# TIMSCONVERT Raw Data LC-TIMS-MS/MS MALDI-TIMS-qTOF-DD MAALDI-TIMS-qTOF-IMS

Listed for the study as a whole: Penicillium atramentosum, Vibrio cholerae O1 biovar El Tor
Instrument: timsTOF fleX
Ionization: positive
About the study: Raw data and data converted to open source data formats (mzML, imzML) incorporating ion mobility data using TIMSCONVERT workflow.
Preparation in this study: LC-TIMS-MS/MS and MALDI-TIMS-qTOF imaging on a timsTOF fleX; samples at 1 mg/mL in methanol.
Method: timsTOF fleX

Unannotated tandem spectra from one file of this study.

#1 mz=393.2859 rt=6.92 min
<mz>376.2626 377.2626 377.2687 126.0561</mz>
<ab>100 15 12 3</ab>

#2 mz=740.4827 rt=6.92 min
<mz>133.0870 103.0777 102.0694 133.0888 740.4810 535.8513 397.9310 490.9821 131.0910 321.8699 351.2359 466.9581 280.6953 525.6830 539.3541 344.2403 115.0769 412.2621 459.9772 109.0781 388.2655 124.0820</mz>
<ab>100 81 74 59 53 42 41 40 39 38 38 37 37 37 36 35 35 35 34 34 34 33</ab>

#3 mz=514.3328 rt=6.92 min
<mz>133.0888 197.1313 235.1589 133.0852 177.1147 177.1168 102.0694 177.1126 177.1189 124.0855 240.1554 133.0907 101.0613 273.1821 283.1629 197.1268 211.1435 483.3193 264.1787 124.0820 133.0870 443.7798</mz>
<ab>100 45 41 37 31 29 25 23 23 21 20 20 19 19 19 19 19 18 17 17 17 17</ab>

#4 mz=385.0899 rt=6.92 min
<mz>149.0263 385.0928 385.0897 193.0480 193.0524 149.0205 341.0752 164.8954 341.0694 359.0801 359.0741 140.9196 149.0224 194.9188 227.0204 194.0549 342.0711 284.3075 150.1783</mz>
<ab>100 85 55 43 43 35 30 30 29 27 26 25 24 19 17 10 9 4 4</ab>

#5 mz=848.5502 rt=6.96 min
<mz>133.0888 146.1008 124.0820 144.0774 848.5466 131.0910 133.0852 103.0761 846.0673 147.1073 324.7112 133.0797 564.3659 488.7926 177.1147 552.3461 592.4536 846.0811 846.5638 848.5604 574.6953 173.0977</mz>
<ab>100 57 48 46 42 40 40 39 38 37 36 32 31 29 28 26 26 25 25 25 23 23</ab>

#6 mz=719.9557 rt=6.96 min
<mz>133.0888 133.0870 124.0838 133.0907 102.0678 124.0820 102.0694 109.0765 133.0852 134.0898 718.2296 718.2211 103.0761 102.0710 131.0892 718.1195 718.2169 177.1168 131.0711 345.2232 131.0729 327.9570</mz>
<ab>100 76 53 46 43 41 40 39 36 29 28 27 22 21 19 19 18 17 16 16 16 16</ab>

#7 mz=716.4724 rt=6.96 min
<mz>133.0888 102.0694 109.0765 101.0597 710.8036 131.0910 133.0870 147.1034 153.1050 129.0921 102.0710 103.0713 716.4816 146.0970 177.1147 672.4280 133.0852 714.4569 424.7827 448.2819 475.9719 384.0082</mz>
<ab>100 56 53 48 36 34 32 31 26 25 24 23 22 20 20 18 18 17 17 17 16 15</ab>

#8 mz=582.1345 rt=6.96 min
<mz>133.0870 133.0888 102.0694 133.0907 102.0678 177.1147 168.1111 133.0852 173.1206 134.0898 102.0710 177.1168 365.2269 219.1445 235.1565 323.2066 147.1034 168.1090 124.0838 153.1050 281.1773 191.1294</mz>
<ab>100 71 63 36 35 33 31 26 24 21 20 19 18 18 17 17 16 16 16 16 16 15</ab>

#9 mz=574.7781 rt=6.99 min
<mz>133.0870 102.0694 109.0765 133.0888 261.1438 398.4576 295.1985 177.1147 288.1654 338.2328 302.2038 273.9244 281.8269 124.0803 381.2479 146.1008 349.2190 147.1034 304.8744 124.0820 293.8371 380.2519</mz>
<ab>100 69 64 54 48 44 43 41 40 39 39 38 38 37 36 35 35 34 34 34 34 33</ab>

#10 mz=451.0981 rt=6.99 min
<mz>451.1002 347.9120</mz>
<ab>100 5</ab>

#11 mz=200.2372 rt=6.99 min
<mz>200.2386 200.2408 200.2363 116.1440</mz>
<ab>100 58 23 8</ab>

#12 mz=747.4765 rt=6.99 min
<mz>133.0870 102.0678 133.0888 102.0710 124.0820 745.8358 109.0765 103.0777 102.0694 109.0781 235.1565 101.0613 127.0748 393.2636 221.1422 308.2055 134.0916 490.9821 446.2933 147.1034 173.1289 634.7111</mz>
<ab>100 55 47 36 36 35 29 28 28 27 22 21 21 20 19 19 18 18 18 18 17 17</ab>

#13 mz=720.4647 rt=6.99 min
<mz>102.0694 133.0870 109.0781 133.0888 133.0907 177.1126 177.1168 146.0989 103.0793 133.0852 124.0820 147.1034 102.0678 103.0777 147.1073 249.1696 109.0765 396.7592 117.0945 715.4710 131.0910 354.2216</mz>
<ab>100 89 68 56 45 37 33 33 29 28 28 26 26 25 24 20 20 19 19 19 18 18</ab>

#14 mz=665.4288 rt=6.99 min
<mz>102.0694 133.0870 133.0888 264.1787 370.2361 456.8070 102.0710 261.1566 178.1193 357.2349 309.7110 409.7824 362.8450 320.7142 414.7622 101.0597 102.0646 416.0795 472.5031 352.2288 235.1589 437.2789</mz>
<ab>100 100 70 53 45 39 39 39 37 35 33 33 33 33 33 32 32 31 31 31 30 30</ab>

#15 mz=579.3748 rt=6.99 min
<mz>133.0870 133.0888 177.1168 219.1118 305.8381 436.2386 404.8423 323.7040 308.2000 121.0571 432.7799 388.7608 177.1147 311.1923 286.9167 340.9585 474.2703 418.7819 530.8187 151.0724 480.5475 288.1895</mz>
<ab>100 92 90 75 74 72 63 62 59 56 56 55 53 52 52 52 52 51 51 51 51 50</ab>

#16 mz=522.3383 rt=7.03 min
<mz>133.0888 133.0870 102.0694 275.1708 147.1015 228.1504 103.0777 109.0781 177.1126 197.1313 101.0613 242.1628 230.1358 129.0939 193.1138 175.1183 261.1438 177.1147 191.1316 117.0911 133.0907 340.1944</mz>
<ab>100 82 77 60 48 47 46 40 40 39 38 36 35 35 34 30 30 29 29 29 29 29</ab>

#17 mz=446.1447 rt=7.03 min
<mz>429.1189 430.1277 149.0263 193.0524 430.1212 385.0959 431.1279 386.1075 149.0205 165.0578 149.0379 194.0571 131.0476 359.0831 106.0396 175.0430 403.1018 150.0350 150.0253</mz>
<ab>100 18 16 16 14 12 6 4 4 3 3 3 3 3 2 2 2 2 2</ab>

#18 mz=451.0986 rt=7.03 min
<mz>451.1035 451.1002 451.0968 451.0934 442.3096 363.0889 345.7401 177.0832</mz>
<ab>100 42 33 20 6 5 4 2</ab>

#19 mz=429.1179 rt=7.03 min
<mz>429.1189 429.1222 149.0263 385.0928 193.0524 149.0244 193.0546 385.0897 121.0293 193.0502 386.0982 103.0601 341.0694 150.0292 165.1167 121.0450 386.0889 193.0567 175.0409 193.0458 386.1013 350.7534</mz>
<ab>100 81 58 47 28 27 25 16 14 9 7 7 6 6 6 6 5 5 5 4 4 4</ab>

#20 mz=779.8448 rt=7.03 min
<mz>133.0870 102.0694 779.8515 133.0888 779.8559 779.8471 102.0678 129.0939 131.0910 129.0921 103.0777 117.0911 133.0852 191.1294 124.0820 134.0916 101.0613 131.0711 133.0907 109.0748 774.8508 177.1168</mz>
<ab>100 98 81 72 64 63 56 54 40 36 32 32 32 30 29 29 27 22 22 20 20 20</ab>

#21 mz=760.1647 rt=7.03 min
<mz>133.0888 133.0870 109.0765 129.0939 101.0613 124.0820 133.0834 477.8147 124.0803 177.1168 101.0629 323.2094 131.0729 411.2777 102.0694 177.1147 117.0945 133.0852 134.0916 583.3956 103.0777 130.0942</mz>
<ab>100 94 43 39 30 30 24 24 23 23 23 22 22 21 20 20 19 18 18 18 18 18</ab>

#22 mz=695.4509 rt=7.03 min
<mz>133.0888 693.7930 133.0870 109.0781 191.1294 398.2684 177.1147 345.7372 131.0874 102.0694 447.7601 133.0852 221.1422 377.2380 580.3613 301.8550 278.8556 133.0907 286.6972 493.0782 388.2468 401.9382</mz>
<ab>100 55 43 37 34 33 30 28 27 26 26 25 25 24 24 24 23 23 23 23 23 23</ab>

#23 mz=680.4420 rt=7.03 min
<mz>102.0694 133.0888 133.0870 131.0910 102.0678 129.0921 124.0820 101.0613 153.1050 177.1147 678.9387 177.1126 678.7781 678.6917 103.0761 131.0892 402.9400 147.1015 337.2250 242.1628 355.2336 362.9835</mz>
<ab>100 78 77 44 35 35 34 29 29 28 25 25 25 24 24 22 21 20 20 19 19 18</ab>

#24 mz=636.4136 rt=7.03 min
<mz>133.0870 177.1147 636.4082 378.7342 124.0820 117.0911 630.9067 328.8849 315.2026 133.0907 520.0822 422.9282 428.7720 631.4149 634.7827 362.9865 129.0939 366.8898 284.8566 131.0910 381.2602 506.0795</mz>
<ab>100 48 35 30 29 29 23 23 22 22 21 21 21 21 20 20 20 19 19 19 19 19</ab>

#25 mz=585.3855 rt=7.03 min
<mz>133.0870 133.0888 177.1168 133.0907 102.0694 197.1313 124.0838 124.0820 103.0777 177.1147 177.1126 102.0710 147.1053 129.0939 109.0781 103.0761 133.0852 146.0970 102.0678 191.1294 109.0765 147.1034</mz>
<ab>100 59 53 42 42 36 29 29 25 24 22 20 20 20 19 19 18 16 15 14 14 13</ab>

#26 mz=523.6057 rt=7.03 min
<mz>133.0870 133.0888 103.0761 221.1398 191.1294 177.1147 131.0892 109.0781 177.1168 147.1034 127.0783 109.0765 153.1031 266.1653 352.9023 129.0939 257.8345 399.2656 225.1338 262.1765 230.1550 241.1605</mz>
<ab>100 81 38 38 35 30 27 27 26 25 24 23 23 23 22 22 21 20 20 20 19 19</ab>

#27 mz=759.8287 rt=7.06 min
<mz>109.0781 133.0870 279.1776 191.1316 133.0888 102.0694 131.1073 124.0803 131.0892 739.4665 368.9206 431.9584 388.2655 675.4515 387.9262 309.7082 316.7110 490.6600 710.1423 138.0975 103.0761 377.9289</mz>
<ab>100 87 68 57 57 54 54 49 47 44 44 43 42 42 41 41 40 40 38 38 37 36</ab>

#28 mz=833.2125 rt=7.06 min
<mz>129.0939 470.3175 264.1812 719.9628 388.2686 117.0945 206.1402 117.0962 395.2655 514.8375 559.0364 131.1055 353.9064 109.0765 674.2240 537.3484 133.0888 594.8871 731.9569 690.4297 548.3756 425.2779</mz>
<ab>100 100 46 43 42 42 42 41 41 40 40 39 39 36 36 36 35 34 33 32 30 29</ab>

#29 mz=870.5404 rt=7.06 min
<mz>133.0870 133.0888 102.0678 109.0765 145.0864 453.8094 131.0910 147.1034 794.0104 808.5123 131.0729 310.2229 867.9021 853.5947 133.0852 219.1211 417.5087 414.1510</mz>
<ab>100 62 55 37 35 35 34 28 28 28 22 20 18 15 15 11 10 4</ab>

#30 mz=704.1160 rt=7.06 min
<mz>133.0888 133.0870 177.1168 133.0852 102.0694 102.0678 101.0629 109.0748 109.0765 133.0907 127.0766 131.0711 177.1147 626.7459 101.0613 485.6567 124.0838 129.0939 422.2882 124.0820 147.1015 191.1272</mz>
<ab>100 65 48 38 32 31 31 27 23 21 19 18 16 15 15 15 14 13 13 13 13 13</ab>

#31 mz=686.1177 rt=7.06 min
<mz>102.0694 133.0888 124.0820 133.0870 124.0838 133.0907 102.0678 109.0765 129.0939 177.1105 109.0781 147.1034 398.0193 499.8244 101.0597 587.8853 103.0761 309.2050 177.1168 147.1053 352.7450 420.2838</mz>
<ab>100 78 45 40 32 31 30 27 24 23 21 20 16 16 15 14 14 14 14 13 13 13</ab>

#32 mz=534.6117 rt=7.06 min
<mz>133.0870 368.2502 205.1476 298.2008 169.1186 206.1356 131.0910 269.1565 354.7155 432.7832 173.0977 287.1871 442.2365 147.0996 308.9439 151.0860 213.1436 356.2171 297.1811 430.2752 292.1978 138.1142</mz>
<ab>100 70 68 67 62 52 52 50 47 47 46 45 44 44 43 43 43 42 42 41 39 39</ab>

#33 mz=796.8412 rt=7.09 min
<mz>795.1953 102.0710 124.0838 134.0934 102.0694 794.8611 133.0888 146.0951 794.8522 147.1034 539.3467 794.8700 794.8655 794.5225 146.0970 101.0613 689.7697 147.1015 235.1589 115.0786 124.0855 133.1034</mz>
<ab>100 79 72 64 57 54 51 49 43 38 36 33 33 32 30 30 30 28 25 24 24 24</ab>

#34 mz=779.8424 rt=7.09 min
<mz>103.0777 133.0888 133.0870 109.0748 133.0907 490.6530 102.0678 131.0729 474.2944 177.1147 484.8143 177.1105 109.0814 124.0820 286.1917 690.9447 197.1313 779.8471 117.0928 129.0939 681.1063 145.0921</mz>
<ab>100 90 67 63 55 53 50 44 42 40 39 38 37 36 36 36 32 31 31 31 31 30</ab>

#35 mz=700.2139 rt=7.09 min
<mz>698.4669 133.0888 133.0852 698.4836 103.0761 698.4752 147.1053 191.1316 432.5235 698.4502 698.4878 698.4962 131.0910 307.1938 446.2900 133.0870 577.3577 298.2036 216.1395 427.2942 383.7482 416.7825</mz>
<ab>100 92 86 79 77 72 69 69 67 67 65 63 62 61 60 59 59 53 52 52 50 49</ab>

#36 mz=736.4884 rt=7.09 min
<mz>133.0888 124.0820 102.0694 102.0710 736.4872 109.0765 146.0970 146.0989 358.2391 133.0870 143.1098 338.2269 507.3423 103.0761 133.0907 306.1974 476.3236 716.1390 346.7281 117.0945 333.8643 734.2075</mz>
<ab>100 55 52 50 48 38 32 30 29 28 28 26 24 24 24 23 23 23 22 22 21 21</ab>

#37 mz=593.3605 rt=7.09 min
<mz>133.0870 406.2521 328.2003 133.0888 101.0597 580.0340 343.2032 136.0678 338.1950 205.1114 516.3086 504.1226 313.9526 371.2127 389.8333 297.1484 131.0910 264.8392 360.2339 563.8480 333.1948 377.7292</mz>
<ab>100 59 46 45 42 38 37 37 36 34 34 33 33 33 33 32 31 30 30 29 29 28</ab>

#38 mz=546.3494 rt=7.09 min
<mz>133.0888 292.1898 191.1294 102.0694 177.1126 226.1522 133.0870 177.1147 352.2347 286.6892 178.1172 173.0977 146.0913 117.0945 124.0820 131.0928 487.3158 221.1398 221.1422 222.1444 161.1186 212.1389</mz>
<ab>100 50 48 46 46 45 43 43 43 41 41 40 38 37 37 37 36 34 34 34 33 33</ab>

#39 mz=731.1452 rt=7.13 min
<mz>129.0921 133.0870 124.0820 387.9324 219.1422 133.0888 102.0694 250.1634 388.2624 226.1498 102.0678 354.8971 329.2260 235.1565 411.2809 278.6893 387.9293 357.2528 589.0544 364.9099 140.0748 406.9467</mz>
<ab>100 46 44 44 43 43 42 41 37 35 35 32 32 30 29 29 29 28 27 27 27 27</ab>

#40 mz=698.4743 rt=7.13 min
<mz>133.0888 103.0761 102.0694 129.0939 116.0878 256.1777 350.9783 535.8622 502.3289 230.1598 641.8494 109.0781 287.6988 468.7903 497.2945 387.2573 146.0932 696.8015 382.7582 485.3260 147.1053 689.9689</mz>
<ab>100 56 46 45 35 33 33 33 32 31 31 30 30 30 30 29 29 28 28 28 27 27</ab>

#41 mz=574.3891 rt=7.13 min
<mz>133.0888 366.9261 332.2234 240.1603 363.2545 134.0898 147.1015 102.0694 290.1943 386.4709 348.7024 350.1883 409.2484 177.1147 143.1154 288.1976 290.1700 318.1920 552.3610 200.8092 366.9110 330.8653</mz>
<ab>100 59 55 51 42 41 40 38 35 34 33 33 33 33 32 30 30 30 30 30 30 29</ab>

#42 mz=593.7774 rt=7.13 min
<mz>133.0870 133.0888 102.0694 102.0678 124.0820 177.1147 109.0781 101.0613 102.0710 133.0907 133.0852 190.1214 129.0921 228.1480 129.0939 381.2509 357.2408 221.1398 147.1034 177.1168 235.1565 124.0803</mz>
<ab>100 62 55 46 42 36 32 26 26 23 23 19 18 18 17 17 16 16 16 16 16 15</ab>

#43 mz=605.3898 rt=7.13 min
<mz>133.0870 329.2317 134.0898 298.8671 133.0907 259.8405 363.2033 124.0803 383.2623 401.9382 101.0597 133.0888 169.1166 347.9563 131.0874 319.2161 177.1147 348.2068 468.2977 416.2923 103.0745 323.8973</mz>
<ab>100 90 88 81 78 73 72 68 64 61 60 60 60 59 57 57 56 56 54 53 51 51</ab>

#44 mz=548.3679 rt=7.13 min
<mz>133.0870 147.1034 133.0888 252.1669 146.0951 233.1591 278.1936 212.1366 213.1460 245.1673 102.0678 220.1469 332.1514 219.1445 407.0551 124.0820 235.1541 294.1921 290.1727 292.6951 314.9137 442.2996</mz>
<ab>100 83 65 45 44 41 40 39 38 37 34 34 32 31 30 30 30 30 30 29 29 28</ab>

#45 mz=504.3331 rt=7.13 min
<mz>102.0694 306.8615 245.1648 231.8146 140.0954 124.0803 279.1776 288.1734 235.1589 102.0678 109.0765 109.0798 468.0105 109.0781 305.6833 304.1905 316.2106 474.1258 206.1356 273.1717 291.1858 175.0994</mz>
<ab>100 45 42 41 40 40 39 38 37 35 35 35 35 30 29 28 28 27 27 25 25 25</ab>

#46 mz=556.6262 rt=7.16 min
<mz>133.0870 102.0694 133.0907 338.7299 328.8935 297.1920 265.8508 326.7276 131.0874 212.1297 448.9614 332.7046 327.1905 498.3029 383.2499 284.8566 305.1752 308.7023 395.2372 271.8491 338.2415 131.0928</mz>
<ab>100 63 45 36 35 35 34 34 33 33 33 32 32 32 31 30 28 28 28 28 28 27</ab>

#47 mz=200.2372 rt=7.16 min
<mz>200.2386 200.2408 200.2363 116.1440 116.1457</mz>
<ab>100 71 22 15 10</ab>

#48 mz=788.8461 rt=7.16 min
<mz>133.0870 133.0888 124.0820 109.0765 102.0694 787.1544 177.1126 370.2421 408.9352 587.0503 622.0667 133.0852 175.0994 520.3128 175.1183 427.9543 116.0844 520.3452 431.9453 113.0617 129.0921 353.2260</mz>
<ab>100 62 51 48 39 36 33 31 31 31 31 30 29 29 29 29 28 28 28 27 27 26</ab>

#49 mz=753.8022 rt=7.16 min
<mz>133.0888 133.0870 102.0694 109.0765 133.0907 109.0781 124.0838 117.0928 101.0629 177.1147 129.0939 131.0711 177.1168 131.0910 133.0852 147.1053 102.0678 103.0761 147.1034 101.0613 116.0827 103.0777</mz>
<ab>100 81 48 29 28 28 23 23 22 21 21 20 20 19 18 17 16 15 15 15 14 13</ab>

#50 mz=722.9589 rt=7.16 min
<mz>133.0888 177.1147 109.0781 133.0870 102.0694 133.0852 129.0939 124.0838 109.0765 147.1034 146.0951 124.0820 103.0777 102.0678 102.0710 343.9032 113.0617 424.0404 103.0761 131.0747 116.0844 362.9082</mz>
<ab>100 69 57 54 46 39 31 28 26 25 24 22 18 17 16 15 14 14 14 13 13 13</ab>

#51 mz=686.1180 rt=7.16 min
<mz>133.0870 133.0888 102.0694 146.0951 133.0907 102.0678 131.0910 435.0315 129.0939 103.0761 421.9311 124.0838 397.2536 103.0777 101.0597 369.7254 375.2548 335.7148 379.2264 339.7340 259.1786 173.1185</mz>
<ab>100 78 54 52 48 47 41 39 38 37 35 32 32 32 31 30 28 28 27 27 26 26</ab>

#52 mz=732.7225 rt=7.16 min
<mz>124.0820 648.1665 376.7594 320.2135 713.0089 274.8537 131.0747 290.1593 103.0745 360.7440 567.3582 330.2246 380.2426 721.1463 147.1015 309.7082 214.1507 264.1812 458.3079 341.1803 637.9240 314.2018</mz>
<ab>100 77 73 70 60 58 57 56 55 54 51 49 49 47 45 42 40 39 39 38 37 36</ab>

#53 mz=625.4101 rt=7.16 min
<mz>133.0870 131.0910 102.0694 102.0678 102.0662 177.1147 133.0888 309.7110 129.0921 330.7216 101.0613 344.2285 177.1126 124.0838 338.2328 133.0907 318.8802 177.1168 390.7699 476.3098 103.0761 129.0939</mz>
<ab>100 32 32 25 19 18 17 17 17 16 15 15 13 13 13 13 13 13 12 12 12 12</ab>

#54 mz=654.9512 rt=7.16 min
<mz>326.1965 133.0888 649.0801 353.9897 292.8438 345.7372 337.7447 370.2300 191.1294 621.8459 255.1771 627.1456 288.6968 453.2642 131.0892 173.1206 646.4216 338.7357 238.1685 329.2202 334.1387 101.0613</mz>
<ab>100 67 65 64 57 56 53 52 52 52 51 48 47 47 44 42 42 40 39 39 39 38</ab>

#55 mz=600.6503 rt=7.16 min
<mz>102.0694 146.0951 290.1996 109.0781 102.0678 101.0613 124.0785 328.2261 385.8592 384.9006 443.9429 434.7909 191.1294 288.1949 239.1524 348.2275 307.7008 103.0745 289.1830 307.2076 335.2199 463.7946</mz>
<ab>100 69 59 59 57 53 51 47 47 46 45 45 45 43 42 40 40 39 39 39 39 38</ab>

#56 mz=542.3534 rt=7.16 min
<mz>133.0888 133.0870 102.0678 177.1147 191.1294 102.0694 177.1126 177.1168 153.1031 182.1256 138.0993 147.1034 101.0613 153.1011 212.1343 124.0820 328.8849 173.1185 264.1761 302.7095 101.0597 109.0765</mz>
<ab>100 77 51 43 41 36 34 32 29 27 26 25 25 23 23 21 21 20 20 20 20 19</ab>

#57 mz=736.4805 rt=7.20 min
<mz>138.0993 359.7272 109.0798 315.2166 681.8777 191.1294 579.5735 294.7859 329.2289 613.0619 133.0907 159.0930 255.1721 103.0392 102.0694 709.9234 237.1429 116.0844 101.0597 322.7210 707.4624 177.1105</mz>
<ab>100 82 67 65 64 63 62 61 56 51 50 48 47 45 43 43 41 40 40 39 39 38</ab>

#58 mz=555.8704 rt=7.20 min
<mz>335.7235 102.0678 268.1619 242.1751 103.0761 242.1628 409.9360 177.1126 369.4459 226.1498 313.8686 295.6901 320.8671 325.2268 277.9037 308.7106 352.4364 367.2228 531.9990 300.6838 133.0779 133.0870</mz>
<ab>100 87 87 76 74 70 69 68 67 65 63 61 60 60 59 59 58 58 58 57 57 57</ab>

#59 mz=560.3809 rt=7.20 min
<mz>109.0781 102.0694 102.0710 133.0888 109.0765 101.0613 115.0769 133.0870 177.1168 235.1565 417.2795 541.8416 296.1903 212.7977 417.7736 341.8169 161.1186 373.7533 330.8825 411.7842 289.1642 371.8890</mz>
<ab>100 96 93 83 80 76 74 73 70 65 62 62 62 61 61 60 59 58 58 57 56 56</ab>

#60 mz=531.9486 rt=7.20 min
<mz>124.0820 133.0888 133.0870 124.0838 195.1262 102.0710 102.0694 328.9422 243.8897 117.0962 103.0745 321.6885 324.2074 312.8587 385.9834 129.0921 153.1031 304.1877 301.2074 295.1822 189.1030 243.8280</mz>
<ab>100 100 65 63 60 60 54 52 51 49 48 48 48 47 46 44 43 42 40 39 39 39</ab>

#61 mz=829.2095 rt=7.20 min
<mz>133.0870 133.0888 829.2137 109.0781 103.0761 133.0852 131.0910 177.1147 124.0820 177.1189 147.1034 124.0803 129.0921 104.0813 168.1111 143.1079 102.0678 414.2635 675.4473 127.1122 550.8689 823.2089</mz>
<ab>100 54 40 37 34 33 32 27 27 26 24 23 22 22 21 19 18 18 17 17 16 16</ab>

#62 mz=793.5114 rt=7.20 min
<mz>133.0888 101.0613 397.9310 103.0761 177.1126 177.1168 436.9585 133.0852 177.1147 497.3086 456.3107 147.1034 125.0874 133.0870 608.0677 421.9506 133.0907 178.1088 667.4298 131.0874 352.9053 323.7239</mz>
<ab>100 82 75 75 72 72 64 62 58 55 53 51 50 49 49 46 46 46 43 42 42 42</ab>

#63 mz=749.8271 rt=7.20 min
<mz>133.0870 133.0888 102.0678 329.2260 191.1337 129.0760 129.0939 559.0178 197.1313 272.1749 574.0515 747.7272 747.7488 408.9320 744.2269 747.7402 587.3719 401.2827 707.7819 461.8058 124.0873 124.0838</mz>
<ab>100 78 61 47 46 41 40 34 33 33 33 31 28 27 27 26 26 26 26 26 25 25</ab>
